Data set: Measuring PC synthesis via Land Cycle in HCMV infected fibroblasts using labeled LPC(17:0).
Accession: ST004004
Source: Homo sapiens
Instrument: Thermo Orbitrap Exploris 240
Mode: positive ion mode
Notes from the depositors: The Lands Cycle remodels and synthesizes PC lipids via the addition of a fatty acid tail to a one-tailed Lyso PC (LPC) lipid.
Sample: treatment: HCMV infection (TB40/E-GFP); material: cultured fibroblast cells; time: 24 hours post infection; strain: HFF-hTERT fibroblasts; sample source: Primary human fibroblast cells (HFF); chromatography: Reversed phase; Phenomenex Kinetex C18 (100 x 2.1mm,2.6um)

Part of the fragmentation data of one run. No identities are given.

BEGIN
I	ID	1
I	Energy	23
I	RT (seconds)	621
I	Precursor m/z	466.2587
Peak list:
202.0778 (100); 144.0612 (36); 169.8127 (36); 102.1029 (35)
END

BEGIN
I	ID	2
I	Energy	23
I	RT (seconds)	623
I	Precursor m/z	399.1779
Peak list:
399.1776 (100); 202.0776 (2); 134.1175 (2); 116.1070 (1); 380.3532 (1); 381.3555 (1)
END

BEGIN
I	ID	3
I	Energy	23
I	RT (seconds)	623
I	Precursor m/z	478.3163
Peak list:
202.0784 (100); 123.8391 (24); 143.8646 (22); 472.5172 (22); 188.2397 (22); 221.0127 (19); 115.1267 (19)
END

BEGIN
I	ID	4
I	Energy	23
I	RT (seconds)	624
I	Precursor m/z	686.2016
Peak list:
431.0869 (100); 429.0888 (56); 430.0893 (48); 355.0699 (45); 357.0681 (35); 361.0258 (29); 587.5010 (24); 356.0712 (21)
202.0777 (18); 359.0292 (16); 239.0955 (16); 360.0285 (15); 588.5038 (14); 221.0846 (13); 686.2013 (13); 565.5181 (12)
566.5217 (11); 299.0625 (10); 225.0430 (9); 295.1050 (7); 365.6576 (6); 325.6626 (6)
END

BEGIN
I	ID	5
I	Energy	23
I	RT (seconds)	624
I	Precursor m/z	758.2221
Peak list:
299.0616 (100); 429.0891 (68); 503.1074 (57); 355.0694 (45); 359.0291 (39); 415.0364 (39); 184.0733 (38); 281.0511 (36)
239.0951 (22); 202.0781 (15); 167.0558 (15); 264.2691 (11); 149.0451 (11); 221.0850 (10); 341.0183 (9); 225.0424 (9)
502.4993 (9); 295.1035 (6); 709.9698 (5); 464.5530 (5); 125.9920 (5); 350.8228 (5)
END

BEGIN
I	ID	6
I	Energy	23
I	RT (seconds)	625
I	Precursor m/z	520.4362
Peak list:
202.0777 (100); 375.7922 (22); 230.2727 (21); 316.7771 (20); 118.9068 (18); 423.2511 (18); 277.2412 (17); 245.8578 (17)
88.1023 (17)
END

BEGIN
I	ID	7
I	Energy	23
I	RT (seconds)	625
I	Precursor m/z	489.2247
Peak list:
489.2252 (100); 202.0775 (6); 433.2491 (3); 377.1877 (2); 418.9949 (2); 261.9517 (2); 77.0452 (2); 176.8502 (2)
139.1393 (1); 80.9302 (1); 90.9358 (1)
END

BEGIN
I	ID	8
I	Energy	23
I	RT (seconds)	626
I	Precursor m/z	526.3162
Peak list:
202.0776 (100); 327.2017 (48); 441.2236 (41); 263.2144 (27); 280.3119 (27)
END

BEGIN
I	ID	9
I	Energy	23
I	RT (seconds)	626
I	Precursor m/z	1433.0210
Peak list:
575.5023 (100); 589.5155 (92); 202.0780 (86); 603.5331 (41); 537.0239 (23); 561.4893 (23); 994.3160 (21); 770.2014 (20)
982.8672 (20); 1352.0607 (20); 376.0157 (18); 301.8363 (18)
END

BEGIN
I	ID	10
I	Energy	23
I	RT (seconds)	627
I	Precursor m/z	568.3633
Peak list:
202.0780 (100); 556.6887 (25); 69.8987 (25); 246.8775 (22); 130.8690 (21); 198.1294 (21)
END

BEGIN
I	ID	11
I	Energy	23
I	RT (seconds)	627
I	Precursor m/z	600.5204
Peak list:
202.0778 (100); 293.8584 (23); 279.9969 (20); 223.1683 (20); 252.7889 (20); 183.2097 (20); 291.2764 (19); 83.9908 (18)
114.8751 (18); 300.1371 (18)
END

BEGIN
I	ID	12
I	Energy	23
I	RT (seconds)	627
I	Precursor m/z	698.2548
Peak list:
102.1278 (100); 202.0779 (73); 509.4564 (67); 537.4888 (67); 397.3313 (49); 295.1035 (43); 239.0955 (40); 369.1219 (34)
221.0845 (26); 425.3630 (26); 131.1403 (24); 481.4241 (23); 453.3944 (23); 428.2940 (22); 75.0893 (22); 268.1898 (21)
302.1612 (21); 509.0138 (20); 278.7148 (19); 110.8722 (19); 550.7628 (19); 175.9785 (19)
END

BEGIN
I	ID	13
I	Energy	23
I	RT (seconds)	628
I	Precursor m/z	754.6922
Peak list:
102.1276 (100); 202.0782 (60); 184.0732 (33); 571.7709 (19); 337.0729 (17); 324.7390 (17); 565.5186 (17); 714.7072 (17)
END

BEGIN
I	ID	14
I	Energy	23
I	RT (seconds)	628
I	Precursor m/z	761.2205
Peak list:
184.0733 (100); 202.0781 (10); 299.0620 (8); 300.0621 (7); 431.0886 (5); 432.0895 (4); 301.0593 (4); 185.0771 (4)
239.0957 (3); 506.1048 (3); 416.0363 (3); 505.1068 (3); 418.0345 (3); 504.1104 (3); 417.0350 (3); 625.3466 (3)
690.5641 (3); 302.0612 (3); 356.0724 (2); 288.8833 (2); 154.9595 (2); 154.8060 (2)
END

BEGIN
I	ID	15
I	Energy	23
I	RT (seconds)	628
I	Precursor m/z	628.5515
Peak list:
202.0779 (100); 336.9772 (35); 513.6129 (33); 116.9542 (31); 311.0168 (30); 82.1117 (29); 105.0805 (28); 144.1480 (26)
205.0602 (26)
END

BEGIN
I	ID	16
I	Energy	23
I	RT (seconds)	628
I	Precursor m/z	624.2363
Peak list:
202.0775 (100); 325.9618 (24); 239.0950 (23); 479.2126 (23); 351.4258 (22); 135.9558 (21); 257.8234 (20); 583.2094 (20)
92.9148 (19); 160.8677 (18)
END

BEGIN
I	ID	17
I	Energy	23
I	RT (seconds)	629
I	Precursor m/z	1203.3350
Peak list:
355.0699 (100); 299.0617 (79); 429.0881 (79); 221.0841 (59); 356.0707 (55); 239.0951 (49); 202.0776 (40); 359.0278 (38)
225.0435 (35); 281.0513 (31); 431.0875 (29); 430.0900 (29); 415.0374 (29); 295.1031 (25); 149.0451 (25); 357.0696 (24)
300.0636 (24); 416.0374 (18); 301.0615 (16); 240.0964 (15); 341.0191 (15); 417.0359 (15)
END

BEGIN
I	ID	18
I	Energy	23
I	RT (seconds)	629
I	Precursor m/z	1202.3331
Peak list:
355.0700 (100); 429.0887 (81); 299.0616 (64); 239.0950 (32); 359.0286 (28); 221.0846 (28); 415.0361 (27); 281.0511 (26)
225.0432 (22); 503.1082 (19); 341.0181 (18); 202.0784 (17); 149.0451 (14); 369.1223 (13); 295.1036 (11); 1187.3635 (6)
932.4006 (6); 1002.9450 (5); 750.3936 (5); 728.6044 (5); 537.7654 (5)
END

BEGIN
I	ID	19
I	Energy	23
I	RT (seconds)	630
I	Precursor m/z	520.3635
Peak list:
202.0777 (100); 304.9956 (18); 459.5399 (16); 168.1150 (15); 341.7874 (15); 306.3443 (14)
END

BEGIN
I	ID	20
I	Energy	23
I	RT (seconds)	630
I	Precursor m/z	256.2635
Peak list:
256.2634 (100)
END

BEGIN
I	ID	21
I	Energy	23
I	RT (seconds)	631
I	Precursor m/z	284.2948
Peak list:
284.2946 (100); 202.0783 (1)
END

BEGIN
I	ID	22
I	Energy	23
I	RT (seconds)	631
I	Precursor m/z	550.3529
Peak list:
202.0778 (100); 151.1220 (30); 417.3685 (28); 136.9042 (24); 105.9954 (24)
END

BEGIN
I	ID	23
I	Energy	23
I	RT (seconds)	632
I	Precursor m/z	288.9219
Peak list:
202.0778 (100); 90.9767 (58); 220.9346 (46); 66.9379 (23); 213.0264 (22)
END

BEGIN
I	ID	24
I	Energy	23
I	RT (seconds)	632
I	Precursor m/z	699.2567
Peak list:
102.1277 (100); 601.5164 (81); 579.5359 (49); 537.4878 (36); 509.4559 (36); 202.0780 (36); 510.4606 (25); 397.3305 (21)
481.4244 (18); 120.9662 (15); 425.3641 (14); 295.1026 (13); 221.0833 (13); 538.4899 (13); 239.0943 (12); 453.3963 (12)
77.1020 (10); 370.2558 (10); 369.1220 (10); 110.9615 (10); 673.7285 (9); 249.7691 (9)
END

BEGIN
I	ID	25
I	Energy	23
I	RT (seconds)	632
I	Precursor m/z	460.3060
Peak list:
202.0769 (100); 203.0824 (25); 250.0344 (22); 416.9946 (21); 416.8602 (20); 316.3214 (19); 312.1427 (19); 77.0349 (18)
END

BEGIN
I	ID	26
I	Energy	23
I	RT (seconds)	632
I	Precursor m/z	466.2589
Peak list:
202.0783 (100); 263.1999 (44); 364.1268 (31); 61.0227 (30); 293.0871 (30); 312.8354 (29)
END

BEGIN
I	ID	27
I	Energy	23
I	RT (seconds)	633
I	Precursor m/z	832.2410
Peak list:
355.0700 (100); 299.0623 (30); 202.0779 (22); 415.0372 (17); 184.0735 (12); 281.0521 (11); 239.0955 (8); 429.0879 (8)
359.0280 (8); 221.0852 (8); 729.7113 (8); 426.9532 (7); 791.6534 (7); 291.6921 (7); 355.3972 (7); 503.1090 (6)
325.9706 (6); 211.0874 (6); 293.8503 (6); 521.8893 (6); 233.9436 (5)
END

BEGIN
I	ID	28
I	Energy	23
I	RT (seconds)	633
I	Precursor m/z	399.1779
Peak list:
399.1776 (100); 134.1175 (1); 116.1068 (1); 202.0778 (1); 380.3516 (1); 381.3556 (1)
END

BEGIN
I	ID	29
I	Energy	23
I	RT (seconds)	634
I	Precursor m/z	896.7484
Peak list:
102.1276 (100); 202.0784 (44); 896.7407 (40); 599.5041 (32); 569.2834 (10); 202.8728 (10); 194.0806 (9); 234.7509 (9)
93.9107 (9)
END

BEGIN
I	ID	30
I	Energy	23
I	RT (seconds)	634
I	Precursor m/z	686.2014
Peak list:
431.0866 (100); 429.0881 (54); 430.0898 (37); 355.0706 (31); 357.0676 (29); 359.0285 (29); 361.0259 (28); 686.2017 (20)
587.5009 (19); 202.0780 (19); 565.5181 (15); 221.0849 (14); 356.0700 (13); 225.0429 (12); 360.0291 (11); 588.5064 (10)
239.0943 (9); 566.5198 (8); 491.0539 (8); 299.0626 (6); 90.9702 (6); 301.0603 (6)
END

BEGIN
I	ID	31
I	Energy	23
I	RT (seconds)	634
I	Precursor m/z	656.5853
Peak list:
202.0781 (100); 255.2108 (46); 562.6592 (28); 644.4995 (27); 131.0642 (24); 256.2137 (24); 319.3842 (21)
END

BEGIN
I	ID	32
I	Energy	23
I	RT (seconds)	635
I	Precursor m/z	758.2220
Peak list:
299.0617 (100); 429.0886 (56); 503.1078 (45); 355.0692 (38); 359.0283 (36); 415.0361 (35); 281.0514 (28); 184.0731 (28)
239.0943 (17); 202.0782 (13); 167.0557 (11); 221.0849 (11); 758.2219 (9); 149.0449 (8); 341.0181 (7); 225.0428 (7)
295.1037 (6); 359.0537 (4); 369.1222 (4); 536.6973 (3); 304.2150 (3)
END

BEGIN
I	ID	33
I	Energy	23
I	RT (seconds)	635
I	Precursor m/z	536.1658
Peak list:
202.0774 (100); 299.0621 (82); 503.1096 (32); 415.0367 (24); 451.9964 (24); 510.2704 (23); 281.0523 (22); 59.8998 (22)
221.9232 (22); 356.0946 (21); 367.3997 (21); 362.9075 (20); 276.8181 (20); 333.1037 (19); 127.0157 (19); 213.2241 (18)
161.2073 (18)
END

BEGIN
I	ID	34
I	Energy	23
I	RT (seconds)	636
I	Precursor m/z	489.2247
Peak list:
489.2252 (100); 202.0783 (7); 433.2487 (3); 377.1878 (3); 418.9947 (3); 177.1650 (2); 344.9643 (2); 142.0065 (2)
222.7648 (1); 474.1196 (1); 412.6734 (1); 282.2401 (1); 179.0154 (1)
END

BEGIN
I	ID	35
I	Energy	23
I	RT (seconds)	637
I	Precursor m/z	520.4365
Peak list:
202.0776 (100); 77.9307 (20); 102.8830 (20)
END

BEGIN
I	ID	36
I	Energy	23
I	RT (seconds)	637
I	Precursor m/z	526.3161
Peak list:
202.0779 (100); 327.2025 (46); 441.2258 (40); 507.6174 (23); 165.1258 (22); 131.0760 (22); 146.9077 (21); 523.3726 (20)
243.8619 (20); 229.8316 (20); 308.2265 (20); 115.0607 (19)
END

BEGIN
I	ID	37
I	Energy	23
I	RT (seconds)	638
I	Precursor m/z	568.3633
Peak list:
202.0780 (100); 143.1830 (28); 64.8969 (27); 319.1290 (25); 208.2615 (22); 313.2505 (22); 258.0783 (22)
END

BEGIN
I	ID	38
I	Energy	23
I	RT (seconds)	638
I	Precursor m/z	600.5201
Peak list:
202.0776 (100); 264.3290 (27); 577.7932 (24); 314.2648 (22); 302.3695 (21); 223.1625 (21); 456.2694 (21)
END

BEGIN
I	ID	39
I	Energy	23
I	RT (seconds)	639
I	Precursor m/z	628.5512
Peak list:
202.0778 (100); 507.7008 (33); 401.9233 (30); 352.0444 (29); 160.9952 (29); 499.4822 (29); 586.3498 (27)
END

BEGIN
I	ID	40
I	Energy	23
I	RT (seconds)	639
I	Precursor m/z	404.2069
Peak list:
202.0775 (100); 192.8893 (32); 237.1125 (31); 62.0604 (29); 78.8768 (29); 334.1529 (29); 125.9602 (27)
END

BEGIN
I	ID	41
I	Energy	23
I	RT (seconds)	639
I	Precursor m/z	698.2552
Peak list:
102.1277 (100); 509.4569 (62); 369.1218 (49); 202.0781 (48); 295.1032 (47); 537.4879 (46); 221.0842 (32); 239.0951 (28)
425.3632 (27); 481.4245 (24); 397.3326 (20); 436.1936 (18); 335.3511 (17); 644.8130 (15); 499.1803 (14); 102.8625 (13)
END

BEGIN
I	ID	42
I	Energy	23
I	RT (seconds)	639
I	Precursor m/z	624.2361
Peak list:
202.0781 (100); 239.0954 (50); 369.1222 (29); 221.0848 (27); 203.0828 (26); 341.9032 (26); 330.7614 (25); 217.7448 (25)
80.9451 (24); 522.9163 (24); 293.3678 (24); 199.9277 (23); 208.8366 (23)
END

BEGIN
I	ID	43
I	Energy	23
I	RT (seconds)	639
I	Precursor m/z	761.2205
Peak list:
184.0733 (100); 202.0782 (10); 299.0626 (7); 506.1078 (6); 301.0599 (6); 300.0633 (5); 185.0770 (4); 432.0886 (4)
356.0706 (4); 302.0616 (4); 505.1071 (4); 430.0893 (3); 80.9481 (3); 137.8305 (3); 239.0964 (3); 365.3571 (2)
END

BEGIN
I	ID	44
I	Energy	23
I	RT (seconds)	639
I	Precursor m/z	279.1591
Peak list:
149.0233 (100); 202.0778 (68); 167.0338 (21); 140.9556 (15); 73.0823 (14)
END

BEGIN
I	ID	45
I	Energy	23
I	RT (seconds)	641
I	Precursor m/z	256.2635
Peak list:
256.2634 (100); 202.0777 (1)
END

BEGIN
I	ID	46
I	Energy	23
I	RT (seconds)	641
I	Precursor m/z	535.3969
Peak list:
535.3968 (100); 202.0773 (9); 503.1057 (3); 299.0619 (2); 381.8284 (2); 366.0085 (2); 132.9450 (2); 209.1190 (2)
281.0521 (2); 106.9899 (2); 180.0828 (2); 237.8283 (2)
END

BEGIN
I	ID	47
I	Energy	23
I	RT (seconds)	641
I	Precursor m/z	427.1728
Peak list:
427.1727 (100); 202.0778 (19); 87.9507 (3); 95.9129 (3)
END

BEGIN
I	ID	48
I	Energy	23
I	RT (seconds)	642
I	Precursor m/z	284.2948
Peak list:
284.2946 (100); 202.0779 (1)
END

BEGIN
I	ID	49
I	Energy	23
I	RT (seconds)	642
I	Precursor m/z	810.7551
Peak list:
102.1277 (100); 202.0782 (66); 184.0733 (36); 751.5250 (23); 249.2123 (19); 404.3239 (19); 402.0425 (19); 243.9396 (18)
755.4951 (18); 383.7954 (17); 782.6068 (16); 509.4749 (15); 382.8173 (15); 104.8475 (15)
END

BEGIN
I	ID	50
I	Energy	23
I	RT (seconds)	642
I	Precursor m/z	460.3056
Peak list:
202.0777 (100); 460.3061 (34); 85.9890 (31); 347.1340 (29); 215.1488 (29); 67.0415 (29); 61.0372 (29); 456.4793 (26)
325.8864 (26)
END

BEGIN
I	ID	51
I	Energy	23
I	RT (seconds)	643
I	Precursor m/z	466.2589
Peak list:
202.0779 (100); 365.9734 (18); 225.1916 (17); 76.0416 (17); 204.9829 (16)
END

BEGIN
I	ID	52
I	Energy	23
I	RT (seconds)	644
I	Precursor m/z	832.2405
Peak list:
355.0698 (100); 202.0777 (39); 299.0621 (30); 429.0891 (16); 184.0732 (16); 239.0945 (15); 503.1056 (14); 415.0343 (14)
281.0515 (13); 221.0855 (11); 341.0187 (9); 435.2126 (8); 102.0433 (8); 359.0293 (8); 377.9482 (8); 391.9270 (7)
347.6999 (7); 742.9708 (7); 198.2469 (7)
END

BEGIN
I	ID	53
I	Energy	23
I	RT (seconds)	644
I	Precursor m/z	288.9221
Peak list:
202.0776 (100); 220.9343 (58); 90.9763 (26); 239.1140 (19); 219.9338 (18); 203.0812 (16); 77.9270 (16); 214.7537 (16)
END

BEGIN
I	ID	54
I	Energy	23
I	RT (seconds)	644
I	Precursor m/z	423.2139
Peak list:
423.2141 (100); 202.0777 (8); 175.1197 (2); 372.8520 (2); 291.8333 (2); 82.8656 (2); 98.9647 (2); 346.2812 (1)
END

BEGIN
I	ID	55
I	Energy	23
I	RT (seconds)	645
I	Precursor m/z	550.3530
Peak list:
202.0782 (100); 478.8868 (27); 449.7473 (24); 58.9757 (21)
END

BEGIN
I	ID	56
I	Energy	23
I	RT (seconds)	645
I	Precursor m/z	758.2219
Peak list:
299.0616 (100); 429.0888 (58); 503.1079 (52); 355.0699 (41); 415.0364 (38); 359.0285 (35); 281.0516 (29); 184.0734 (24)
221.0842 (19); 239.0955 (16); 202.0783 (14); 225.0434 (10); 341.0185 (9); 758.2217 (9); 167.0556 (8); 295.1032 (6)
149.0452 (6); 304.0212 (4); 240.7854 (3); 83.0752 (3); 118.0628 (3); 100.1221 (3)
END

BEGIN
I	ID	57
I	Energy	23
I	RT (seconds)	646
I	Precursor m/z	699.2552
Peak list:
601.5145 (100); 102.1276 (81); 579.5344 (59); 202.0779 (59); 509.4574 (47); 510.4595 (19); 537.4871 (19); 657.6023 (18)
325.3571 (18); 221.0843 (17); 449.1353 (15); 538.4934 (13); 302.0939 (13); 98.1190 (12); 295.1036 (12); 203.0813 (12)
243.1608 (11); 199.0284 (11)
END

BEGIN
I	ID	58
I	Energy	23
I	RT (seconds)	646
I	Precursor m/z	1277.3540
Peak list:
355.0704 (100); 299.0618 (75); 429.0896 (53); 221.0847 (49); 239.0949 (46); 356.0722 (43); 357.0685 (36); 359.0280 (35)
281.0518 (33); 430.0904 (33); 202.0783 (30); 225.0434 (30); 295.1031 (26); 415.0379 (25); 149.0454 (24); 431.0863 (16)
300.0626 (15); 241.0919 (13); 222.0845 (11); 503.1073 (11); 416.0382 (10); 360.0296 (10)
END

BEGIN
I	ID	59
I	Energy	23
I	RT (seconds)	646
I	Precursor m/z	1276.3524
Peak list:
355.0701 (100); 429.0888 (59); 299.0620 (53); 221.0844 (39); 281.0511 (31); 239.0949 (30); 359.0290 (28); 415.0357 (23)
503.1076 (17); 202.0776 (16); 225.0429 (15); 295.1031 (13); 149.0450 (12); 341.0167 (11); 167.0556 (8); 203.0812 (6)
1082.3668 (6); 335.7262 (5); 356.0713 (5); 838.2405 (5); 342.0084 (5); 316.3282 (4)
END

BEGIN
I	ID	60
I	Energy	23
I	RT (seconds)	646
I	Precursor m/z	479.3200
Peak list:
202.0778 (100); 237.1946 (26); 111.0450 (26); 227.9459 (25); 79.0021 (24); 134.9433 (21)
END
